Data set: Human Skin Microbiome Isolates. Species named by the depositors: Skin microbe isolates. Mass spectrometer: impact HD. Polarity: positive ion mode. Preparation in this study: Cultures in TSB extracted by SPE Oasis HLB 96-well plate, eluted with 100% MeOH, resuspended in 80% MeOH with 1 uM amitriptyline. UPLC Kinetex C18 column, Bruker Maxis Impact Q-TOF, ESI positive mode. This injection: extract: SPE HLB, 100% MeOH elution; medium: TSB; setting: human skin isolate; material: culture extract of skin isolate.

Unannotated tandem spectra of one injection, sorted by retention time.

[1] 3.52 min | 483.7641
70.0298 : 32%; 120.0530 : 6%; 140.0457 : 16%; 166.0648 : 5%; 167.0585 : 5%; 169.1115 : 59%; 170.1148 : 7%; 183.1281 : 16%; 185.0713 : 12%; 195.0928 : 6%; 197.1092 : 53%; 198.1122 : 7%; 211.1265 : 10%; 229.1379 : 21%; 253.1402 : 7%; 263.1250 : 100%; 264.1270 : 18%; 266.1002 : 5%; 268.1870 : 5%; 292.1168 : 14%; 294.1680 : 9%; 296.1846 : 61%; 297.1874 : 10%; 310.1284 : 23%; 360.1830 : 76%; 361.1860 : 18%; 367.2620 : 13%; 381.2053 : 24%; 382.2093 : 6%; 393.2411 : 16%; 395.2583 : 55%; 396.2616 : 15%; 409.2023 : 29%; 410.2038 : 12%; 464.3159 : 5%; 480.2787 : 5%

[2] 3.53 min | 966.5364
263.1250 : 15%; 360.1832 : 100%; 361.1862 : 22%; 381.2061 : 5%; 409.2020 : 16%; 480.2781 : 5%; 508.2738 : 21%; 509.2766 : 5%; 607.3448 : 8%

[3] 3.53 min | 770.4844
199.1251 : 9%; 217.1161 : 4%; 245.1131 : 7%; 279.1572 : 5%; 360.1833 : 5%; 376.2155 : 14%; 473.2718 : 100%; 474.2748 : 30%; 475.2776 : 5%; 572.3428 : 5%

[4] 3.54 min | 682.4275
70.0300 : 22%; 86.0639 : 70%; 169.1114 : 19%; 183.1284 : 48%; 185.1443 : 92%; 186.1472 : 14%; 197.1089 : 15%; 211.1257 : 59%; 213.1419 : 53%; 229.1379 : 67%; 231.1537 : 100%; 232.1573 : 16%; 245.1130 : 15%; 324.2173 : 30%; 376.2072 : 13%; 404.7198 : 33%; 405.2212 : 15%; 441.3020 : 47%; 455.2609 : 14%; 461.2644 : 33%; 461.7665 : 20%; 462.2711 : 25%; 462.7733 : 14%; 496.8020 : 13%; 510.7999 : 89%; 511.3024 : 51%; 511.8026 : 24%; 517.8079 : 18%; 553.3457 : 19%; 553.8495 : 14%; 567.3436 : 50%; 567.8448 : 34%; 568.3459 : 21%; 623.8857 : 22%; 624.3895 : 22%; 682.4263 : 14%

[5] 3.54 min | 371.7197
70.0300 : 19%; 72.0457 : 11%; 86.0639 : 44%; 87.0669 : 4%; 115.0585 : 5%; 118.0582 : 20%; 120.0530 : 19%; 127.0601 : 48%; 155.0580 : 100%; 156.0607 : 9%; 172.0895 : 6%; 183.1288 : 68%; 184.1306 : 9%; 195.1290 : 22%; 211.1264 : 22%; 217.1160 : 33%; 218.1185 : 5%; 223.1273 : 19%; 231.1532 : 6%; 245.1128 : 16%; 252.1192 : 8%; 256.1299 : 17%; 268.1517 : 10%; 274.1414 : 16%; 284.1267 : 66%; 285.1291 : 17%; 302.1381 : 24%; 369.2341 : 4%; 370.2042 : 11%

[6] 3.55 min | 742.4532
70.0298 : 9%; 86.0640 : 8%; 120.0530 : 9%; 127.0600 : 22%; 155.0580 : 53%; 169.1114 : 10%; 183.1286 : 87%; 184.1319 : 10%; 189.0669 : 8%; 211.1261 : 100%; 212.1291 : 14%; 217.1160 : 14%; 223.1272 : 7%; 229.1380 : 11%; 231.1538 : 34%; 245.1131 : 16%; 274.1419 : 11%; 284.1266 : 28%; 302.1383 : 25%; 324.2176 : 43%; 325.2210 : 10%; 370.2043 : 12%; 371.2011 : 16%; 399.1956 : 28%; 400.1990 : 7%; 441.3017 : 83%; 442.3049 : 23%; 484.2880 : 25%; 485.2913 : 8%; 512.2838 : 26%; 513.2863 : 10%; 597.3751 : 16%; 598.3777 : 7%; 625.3706 : 27%; 626.3739 : 14%; 742.4520 : 32%

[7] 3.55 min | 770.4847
171.1273 : 4%; 199.1248 : 9%; 217.1156 : 4%; 245.1132 : 7%; 279.1576 : 5%; 342.1717 : 4%; 360.1834 : 5%; 376.2151 : 15%; 473.2716 : 100%; 474.2747 : 30%; 475.2777 : 5%; 572.3433 : 5%

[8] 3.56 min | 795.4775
70.0300 : 13%; 72.0458 : 11%; 86.0639 : 26%; 169.1120 : 14%; 183.1283 : 31%; 197.1088 : 13%; 199.0884 : 23%; 209.0739 : 19%; 211.1255 : 36%; 227.0853 : 19%; 231.1535 : 61%; 280.1522 : 40%; 308.1492 : 20%; 324.2182 : 18%; 326.1606 : 28%; 393.2425 : 30%; 421.2386 : 23%; 439.2501 : 26%; 441.3014 : 44%; 442.3051 : 13%; 478.2625 : 22%; 496.2719 : 17%; 552.3185 : 13%; 566.3172 : 18%; 566.8182 : 13%; 614.8451 : 16%; 615.3467 : 12%; 623.8495 : 10%; 671.3862 : 10%; 680.3931 : 25%; 680.8960 : 23%; 681.3951 : 12%; 736.9364 : 19%; 737.4375 : 20%; 737.9398 : 11%; 795.4768 : 100%

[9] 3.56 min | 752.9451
263.1249 : 32%; 264.1281 : 6%; 360.1830 : 100%; 361.1860 : 25%; 638.3511 : 4%; 751.4374 : 5%

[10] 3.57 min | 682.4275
70.0297 : 30%; 86.0639 : 64%; 169.1116 : 27%; 183.1284 : 85%; 185.1443 : 78%; 197.1090 : 25%; 211.1257 : 97%; 213.1412 : 44%; 217.1163 : 25%; 229.1379 : 60%; 230.0970 : 14%; 231.1535 : 100%; 232.1561 : 15%; 245.1126 : 40%; 263.1245 : 36%; 324.2169 : 45%; 342.1721 : 15%; 360.1828 : 57%; 404.7199 : 24%; 441.3021 : 77%; 442.3051 : 19%; 455.2606 : 27%; 461.2634 : 26%; 461.7672 : 16%; 462.2718 : 22%; 462.7712 : 14%; 510.7989 : 68%; 511.3003 : 44%; 511.8014 : 15%; 553.3439 : 16%; 567.3423 : 30%; 567.8442 : 23%; 568.3470 : 20%; 586.3585 : 14%; 623.8845 : 16%; 624.3881 : 18%

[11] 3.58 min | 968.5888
296.1851 : 5%; 298.1646 : 11%; 360.1833 : 4%; 376.2160 : 5%; 397.2382 : 24%; 398.2414 : 5%; 468.3144 : 5%; 473.2723 : 100%; 474.2755 : 27%; 475.2778 : 5%; 478.2990 : 4%; 496.3099 : 25%; 497.3131 : 7%; 572.3432 : 6%; 968.5878 : 22%

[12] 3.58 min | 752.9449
263.1249 : 32%; 264.1284 : 5%; 360.1832 : 100%; 361.1863 : 25%; 638.3514 : 4%; 751.4374 : 5%

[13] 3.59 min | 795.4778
70.0299 : 19%; 72.0459 : 15%; 86.0641 : 44%; 169.1113 : 24%; 181.0757 : 14%; 183.1284 : 40%; 189.0668 : 28%; 197.1091 : 17%; 199.0884 : 35%; 209.0736 : 29%; 211.1260 : 55%; 227.0857 : 28%; 231.1538 : 90%; 280.1532 : 55%; 308.1491 : 28%; 324.2185 : 31%; 326.1606 : 41%; 360.1823 : 16%; 393.2428 : 43%; 421.2387 : 31%; 439.2498 : 33%; 441.3024 : 62%; 442.3055 : 17%; 478.2621 : 31%; 496.2733 : 23%; 552.3204 : 15%; 552.8186 : 15%; 566.3167 : 27%; 566.8193 : 16%; 614.8448 : 19%; 615.3487 : 16%; 680.3939 : 30%; 680.8958 : 26%; 736.9361 : 20%; 737.4399 : 22%; 795.4774 : 100%

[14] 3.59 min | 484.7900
70.0300 : 30%; 72.0460 : 8%; 86.0640 : 17%; 120.0533 : 28%; 132.0757 : 23%; 169.1114 : 20%; 171.0912 : 14%; 171.1276 : 5%; 195.0933 : 8%; 197.1093 : 31%; 198.1128 : 6%; 199.0883 : 25%; 199.1244 : 5%; 215.1208 : 8%; 217.1162 : 13%; 245.1121 : 8%; 279.1554 : 16%; 280.1537 : 15%; 296.1842 : 39%; 297.1765 : 20%; 297.6741 : 7%; 298.1645 : 70%; 299.1680 : 13%; 342.1716 : 13%; 369.2415 : 20%; 376.2152 : 10%; 379.2253 : 9%; 395.2229 : 7%; 395.2570 : 21%; 396.2601 : 6%; 397.2377 : 100%; 398.2408 : 27%; 468.3138 : 16%; 473.2704 : 18%; 474.2724 : 6%; 478.2986 : 17%

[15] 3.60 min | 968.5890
197.1090 : 4%; 296.1849 : 5%; 298.1646 : 12%; 360.1831 : 5%; 369.2418 : 4%; 376.2160 : 7%; 397.2379 : 25%; 398.2407 : 5%; 468.3141 : 5%; 473.2722 : 100%; 474.2758 : 27%; 475.2776 : 5%; 478.2996 : 4%; 496.3101 : 24%; 497.3126 : 7%; 572.3429 : 6%; 968.5869 : 19%

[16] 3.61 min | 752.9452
263.1251 : 34%; 264.1279 : 6%; 360.1833 : 100%; 361.1863 : 25%; 751.4374 : 5%

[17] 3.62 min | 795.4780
70.0297 : 18%; 86.0640 : 36%; 169.1121 : 23%; 181.0772 : 12%; 183.1285 : 45%; 189.0670 : 100%; 197.1097 : 15%; 199.0887 : 24%; 209.0740 : 15%; 211.1264 : 51%; 227.0861 : 21%; 229.1375 : 29%; 231.1532 : 61%; 263.1245 : 23%; 280.1533 : 38%; 308.1485 : 13%; 324.2186 : 27%; 326.1608 : 27%; 360.1832 : 53%; 361.1857 : 13%; 393.2410 : 28%; 421.2382 : 19%; 439.2497 : 24%; 441.3019 : 36%; 442.3071 : 13%; 470.2936 : 25%; 478.2617 : 26%; 496.2704 : 16%; 566.3155 : 15%; 566.8170 : 11%; 614.8458 : 12%; 680.3951 : 19%; 680.8945 : 18%; 736.9366 : 15%; 793.5236 : 28%; 795.4773 : 52%

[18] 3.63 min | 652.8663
70.0300 : 10%; 86.0639 : 8%; 116.0425 : 39%; 120.0532 : 12%; 169.1117 : 55%; 197.1088 : 17%; 217.1161 : 8%; 226.1015 : 21%; 227.0861 : 22%; 242.1341 : 11%; 245.1111 : 16%; 268.1880 : 10%; 292.1170 : 17%; 296.1846 : 16%; 310.1287 : 40%; 311.1322 : 8%; 342.1721 : 44%; 343.1747 : 11%; 358.2040 : 9%; 381.2057 : 59%; 382.2089 : 14%; 409.2014 : 100%; 410.2050 : 26%; 427.2650 : 17%; 455.2605 : 46%; 456.2634 : 13%; 472.2881 : 13%; 480.2773 : 23%; 486.2668 : 9%; 508.2733 : 75%; 509.2758 : 23%; 555.3279 : 13%; 583.3229 : 67%; 584.3251 : 28%; 607.3438 : 22%; 608.3464 : 8%

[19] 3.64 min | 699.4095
241.1389 : 27%; 242.1420 : 5%; 263.1249 : 50%; 264.1284 : 9%; 340.2136 : 6%; 360.1829 : 100%; 361.1862 : 25%

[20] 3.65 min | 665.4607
70.0300 : 10%; 86.0643 : 9%; 169.1120 : 10%; 183.1287 : 76%; 184.1313 : 9%; 189.0669 : 7%; 197.1092 : 4%; 211.1260 : 100%; 212.1288 : 14%; 229.1377 : 4%; 245.1703 : 15%; 306.2067 : 6%; 308.1849 : 5%; 324.2176 : 19%; 342.2292 : 87%; 343.2328 : 18%; 381.2039 : 5%; 409.2010 : 6%; 421.2746 : 11%; 455.3182 : 9%; 534.3636 : 4%; 552.3726 : 6%; 665.4607 : 33%

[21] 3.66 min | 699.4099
72.0460 : 5%; 211.1264 : 5%; 241.1387 : 30%; 242.1420 : 5%; 263.1250 : 59%; 264.1281 : 10%; 340.2129 : 6%; 360.1831 : 100%; 361.1858 : 26%

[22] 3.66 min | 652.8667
70.0296 : 12%; 86.0644 : 13%; 101.0406 : 8%; 116.0424 : 42%; 120.0532 : 14%; 169.1118 : 61%; 195.0934 : 8%; 197.1096 : 18%; 217.1164 : 8%; 226.1018 : 19%; 227.0864 : 26%; 242.1344 : 12%; 245.1093 : 16%; 268.1879 : 11%; 292.1166 : 17%; 296.1843 : 15%; 310.1282 : 42%; 342.1717 : 47%; 343.1743 : 11%; 381.2058 : 61%; 382.2077 : 13%; 395.2584 : 10%; 409.2017 : 100%; 410.2047 : 25%; 427.2641 : 20%; 455.2604 : 44%; 456.2634 : 14%; 472.2877 : 16%; 480.2780 : 20%; 486.2684 : 9%; 508.2733 : 70%; 509.2771 : 23%; 555.3301 : 11%; 583.3226 : 68%; 584.3246 : 28%; 607.3426 : 16%

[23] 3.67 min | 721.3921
70.0304 : 1%; 86.0642 : 1%; 120.0539 : 1%; 142.0979 : 2%; 183.1284 : 1%; 189.0672 : 3%; 229.1367 : 1%; 263.1248 : 2%; 334.2002 : 2%; 360.1827 : 4%; 361.1852 : 1%; 362.1939 : 1%; 382.1652 : 3%; 477.2646 : 2%; 481.2383 : 2%; 574.3202 : 22%; 575.3232 : 7%; 576.3297 : 1%; 721.3919 : 100%

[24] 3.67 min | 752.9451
189.0661 : 7%; 211.1268 : 5%; 263.1244 : 36%; 264.1275 : 5%; 360.1831 : 100%; 361.1866 : 24%; 459.2568 : 4%; 638.3531 : 4%; 751.4014 : 8%

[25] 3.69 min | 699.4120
70.0298 : 6%; 72.0457 : 4%; 183.1284 : 28%; 195.0930 : 5%; 211.1260 : 37%; 212.1289 : 4%; 241.1384 : 29%; 242.1418 : 4%; 263.1248 : 56%; 264.1282 : 10%; 279.1568 : 6%; 324.2189 : 6%; 340.2137 : 6%; 360.1830 : 100%; 361.1862 : 24%; 376.2152 : 28%; 377.2180 : 9%

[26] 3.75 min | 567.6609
70.0299 : 19%; 86.0640 : 31%; 118.0587 : 14%; 167.0583 : 8%; 169.1115 : 100%; 170.1157 : 9%; 183.1284 : 17%; 195.0573 : 7%; 197.1095 : 28%; 211.1257 : 10%; 213.0705 : 7%; 231.1539 : 30%; 241.0656 : 8%; 255.0820 : 5%; 310.2016 : 7%; 338.1249 : 41%; 339.1292 : 10%; 388.7358 : 7%; 404.7192 : 10%; 405.2227 : 8%; 409.2025 : 28%; 410.2041 : 8%; 410.2453 : 6%; 437.1981 : 41%; 438.2005 : 12%; 461.2625 : 9%; 461.7644 : 6%; 467.2701 : 6%; 496.8045 : 8%; 497.3040 : 5%; 510.8000 : 16%; 511.2998 : 13%; 511.8046 : 6%; 550.2830 : 11%; 559.3253 : 6%; 559.8286 : 6%

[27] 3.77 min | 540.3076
70.0300 : 29%; 86.0637 : 15%; 120.0532 : 33%; 132.0758 : 24%; 169.1113 : 77%; 170.1148 : 9%; 195.0927 : 13%; 197.1093 : 37%; 217.1156 : 22%; 245.1126 : 18%; 247.1485 : 9%; 268.1873 : 9%; 279.1570 : 21%; 292.1172 : 21%; 295.1767 : 11%; 296.1851 : 36%; 310.1280 : 38%; 342.1718 : 29%; 343.1748 : 10%; 360.1839 : 10%; 376.2152 : 30%; 377.2186 : 9%; 381.2057 : 45%; 382.2099 : 11%; 393.2417 : 10%; 395.2577 : 58%; 396.2610 : 13%; 409.2017 : 79%; 410.2040 : 18%; 473.2716 : 100%; 474.2748 : 34%; 480.2786 : 18%; 492.3145 : 35%; 493.3172 : 12%; 508.2735 : 54%; 509.2767 : 17%

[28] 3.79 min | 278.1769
84.0485 : 7%; 91.0225 : 40%; 92.0261 : 5%; 103.0245 : 5%; 105.0402 : 54%; 106.0439 : 4%; 115.0257 : 15%; 117.0417 : 65%; 118.0457 : 6%; 129.0432 : 24%; 141.0450 : 11%; 153.0465 : 5%; 155.0620 : 39%; 156.0657 : 5%; 178.0563 : 31%; 179.0641 : 34%; 180.0673 : 6%; 190.0576 : 6%; 191.0656 : 100%; 192.0716 : 29%; 193.0804 : 17%; 203.0666 : 32%; 204.0743 : 35%; 205.0820 : 57%; 206.0863 : 9%; 207.0971 : 4%; 217.0832 : 13%; 218.0912 : 67%; 219.0957 : 12%; 233.1155 : 71%; 234.1198 : 10%; 278.1765 : 29%

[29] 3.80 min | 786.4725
70.0300 : 17%; 86.0638 : 45%; 183.1283 : 55%; 189.0662 : 11%; 197.0728 : 9%; 209.0745 : 9%; 211.1254 : 62%; 212.1283 : 9%; 231.1536 : 100%; 232.1574 : 11%; 280.1523 : 26%; 308.1486 : 12%; 324.2171 : 30%; 344.1510 : 19%; 360.1805 : 18%; 393.2420 : 38%; 394.2457 : 11%; 421.2396 : 25%; 422.2411 : 9%; 441.2079 : 13%; 441.3023 : 70%; 442.3062 : 18%; 444.2513 : 9%; 478.2606 : 34%; 479.2681 : 9%; 552.3167 : 17%; 552.8197 : 14%; 554.2955 : 11%; 566.3159 : 25%; 566.8189 : 19%; 567.3226 : 9%; 614.8439 : 24%; 615.3452 : 15%; 671.3878 : 12%; 671.8885 : 13%; 683.4005 : 9%

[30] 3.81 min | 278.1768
84.0476 : 6%; 91.0225 : 45%; 103.0240 : 5%; 105.0403 : 54%; 115.0257 : 15%; 117.0419 : 62%; 118.0457 : 5%; 129.0435 : 22%; 141.0449 : 8%; 153.0465 : 5%; 155.0621 : 36%; 156.0655 : 4%; 178.0567 : 32%; 179.0643 : 37%; 180.0681 : 6%; 190.0571 : 6%; 191.0655 : 100%; 192.0716 : 25%; 193.0805 : 15%; 202.0586 : 4%; 203.0662 : 32%; 204.0740 : 36%; 205.0820 : 54%; 206.0855 : 7%; 217.0831 : 12%; 218.0911 : 71%; 219.0947 : 12%; 231.1005 : 5%; 233.1160 : 65%; 234.1193 : 11%; 278.1765 : 32%

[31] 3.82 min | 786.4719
70.0293 : 22%; 86.0639 : 59%; 120.0516 : 14%; 183.1282 : 56%; 189.0674 : 43%; 211.1264 : 63%; 212.1293 : 17%; 229.1386 : 22%; 231.1535 : 100%; 232.1572 : 20%; 263.1222 : 20%; 280.1519 : 24%; 308.1481 : 17%; 324.2169 : 34%; 344.1521 : 14%; 360.1832 : 53%; 361.1891 : 15%; 382.2499 : 12%; 393.2419 : 47%; 421.2394 : 34%; 424.2618 : 12%; 441.3006 : 65%; 442.3058 : 22%; 456.2413 : 13%; 473.2669 : 17%; 478.2622 : 44%; 479.2625 : 13%; 552.3155 : 12%; 566.3163 : 32%; 566.8201 : 23%; 567.3201 : 12%; 614.8428 : 19%; 615.3456 : 18%; 711.3935 : 12%; 782.8948 : 40%; 783.3977 : 17%

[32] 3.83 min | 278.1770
84.0478 : 6%; 91.0226 : 57%; 92.0258 : 4%; 103.0241 : 7%; 105.0405 : 59%; 106.0444 : 5%; 115.0258 : 15%; 117.0421 : 70%; 118.0446 : 6%; 129.0437 : 24%; 141.0445 : 10%; 153.0456 : 6%; 155.0619 : 37%; 156.0638 : 6%; 178.0567 : 34%; 179.0641 : 42%; 180.0680 : 5%; 190.0574 : 7%; 191.0655 : 100%; 192.0714 : 30%; 193.0813 : 14%; 202.0593 : 5%; 203.0665 : 38%; 204.0740 : 36%; 205.0825 : 55%; 206.0853 : 8%; 207.0964 : 5%; 217.0830 : 13%; 218.0911 : 69%; 219.0946 : 12%; 231.0994 : 5%; 233.0539 : 4%; 233.1160 : 59%; 234.1188 : 10%; 251.0653 : 4%; 278.1761 : 27%

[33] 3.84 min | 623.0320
70.0300 : 6%; 183.1285 : 6%; 189.0665 : 13%; 229.1380 : 36%; 269.9232 : 4%; 283.1517 : 19%; 287.9352 : 4%; 289.9313 : 6%; 290.9142 : 4%; 329.9484 : 5%; 331.9431 : 12%; 333.9397 : 5%; 351.9512 : 8%; 353.9449 : 5%; 373.9557 : 4%; 393.9639 : 23%; 395.9599 : 4%; 413.9707 : 15%; 415.9661 : 13%; 455.9821 : 20%; 457.9789 : 5%; 475.9890 : 23%; 477.9855 : 38%; 540.0040 : 100%; 541.0062 : 9%; 558.0151 : 32%; 623.0319 : 90%

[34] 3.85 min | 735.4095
86.0279 : 8%; 86.0637 : 8%; 120.0534 : 7%; 171.0526 : 4%; 189.0666 : 100%; 190.0688 : 10%; 324.2439 : 5%; 338.2578 : 5%; 567.3110 : 4%; 573.3369 : 5%; 601.3346 : 5%; 622.3181 : 7%; 652.4027 : 5%; 680.3961 : 9%; 735.4070 : 63%

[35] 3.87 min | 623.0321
125.9644 : 4%; 189.0672 : 10%; 229.1378 : 17%; 269.9232 : 5%; 283.1525 : 10%; 289.9319 : 6%; 290.9149 : 4%; 329.9471 : 4%; 331.9432 : 12%; 333.9395 : 4%; 351.9509 : 9%; 353.9471 : 5%; 373.9557 : 5%; 393.9633 : 25%; 395.9595 : 4%; 413.9698 : 13%; 415.9651 : 13%; 455.9822 : 19%; 457.9792 : 6%; 475.9888 : 23%; 477.9851 : 41%; 540.0035 : 100%; 541.0047 : 10%; 558.0149 : 33%; 623.0312 : 91%

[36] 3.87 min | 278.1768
79.0210 : 6%; 84.0468 : 12%; 91.0224 : 60%; 98.9448 : 6%; 103.0238 : 4%; 105.0400 : 39%; 106.0432 : 6%; 115.0253 : 10%; 116.0299 : 5%; 117.0418 : 58%; 118.0440 : 10%; 128.0354 : 6%; 129.0427 : 16%; 141.0444 : 8%; 148.9896 : 7%; 155.0621 : 56%; 165.0464 : 7%; 178.0568 : 31%; 179.0632 : 45%; 190.0568 : 7%; 191.0650 : 100%; 192.0714 : 26%; 193.0823 : 13%; 203.0666 : 38%; 204.0743 : 45%; 205.0818 : 42%; 206.0859 : 7%; 217.0843 : 14%; 218.0906 : 48%; 219.0949 : 12%; 231.0965 : 5%; 233.0547 : 5%; 233.1151 : 74%; 234.1177 : 16%; 251.0632 : 5%; 278.1758 : 28%

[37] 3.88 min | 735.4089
86.0281 : 7%; 86.0638 : 12%; 120.0536 : 8%; 171.0542 : 6%; 183.1279 : 5%; 189.0668 : 100%; 190.0705 : 6%; 211.1264 : 8%; 229.1362 : 5%; 231.1539 : 9%; 313.1635 : 6%; 510.2927 : 5%; 573.3370 : 5%; 601.3329 : 4%; 652.4044 : 4%; 680.3968 : 7%; 681.3986 : 5%; 718.3592 : 6%; 735.4078 : 19%

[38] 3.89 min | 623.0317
189.0671 : 7%; 269.9236 : 4%; 287.9349 : 4%; 289.9315 : 6%; 331.9435 : 10%; 351.9502 : 8%; 353.9465 : 4%; 393.9640 : 23%; 395.9604 : 4%; 413.9711 : 14%; 415.9663 : 13%; 455.9832 : 20%; 457.9781 : 6%; 475.9895 : 24%; 477.9854 : 38%; 478.9829 : 4%; 540.0037 : 100%; 541.0082 : 10%; 558.0150 : 32%; 623.0315 : 90%

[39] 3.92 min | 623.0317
125.9643 : 5%; 189.0671 : 4%; 269.9229 : 5%; 287.9351 : 5%; 289.9314 : 8%; 290.9152 : 4%; 291.9247 : 4%; 331.9434 : 14%; 351.9514 : 9%; 353.9456 : 5%; 373.9555 : 5%; 393.9634 : 25%; 395.9594 : 5%; 413.9707 : 16%; 415.9662 : 14%; 455.9825 : 20%; 457.9779 : 7%; 475.9896 : 24%; 477.9854 : 40%; 540.0034 : 100%; 541.0070 : 9%; 558.0142 : 31%; 623.0319 : 86%

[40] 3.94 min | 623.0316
86.0275 : 5%; 125.9643 : 4%; 171.0547 : 6%; 189.0667 : 30%; 269.9245 : 5%; 287.9344 : 6%; 289.9305 : 8%; 290.9162 : 5%; 291.9254 : 5%; 311.9358 : 4%; 318.1343 : 5%; 329.9478 : 5%; 331.9441 : 14%; 333.9397 : 5%; 351.9507 : 10%; 353.9468 : 5%; 373.9562 : 5%; 393.9635 : 25%; 395.9578 : 5%; 413.9707 : 17%; 415.9661 : 15%; 455.9825 : 22%; 457.9784 : 6%; 475.9894 : 25%; 477.9848 : 39%; 540.0034 : 100%; 541.0054 : 11%; 558.0158 : 34%; 623.0311 : 89%
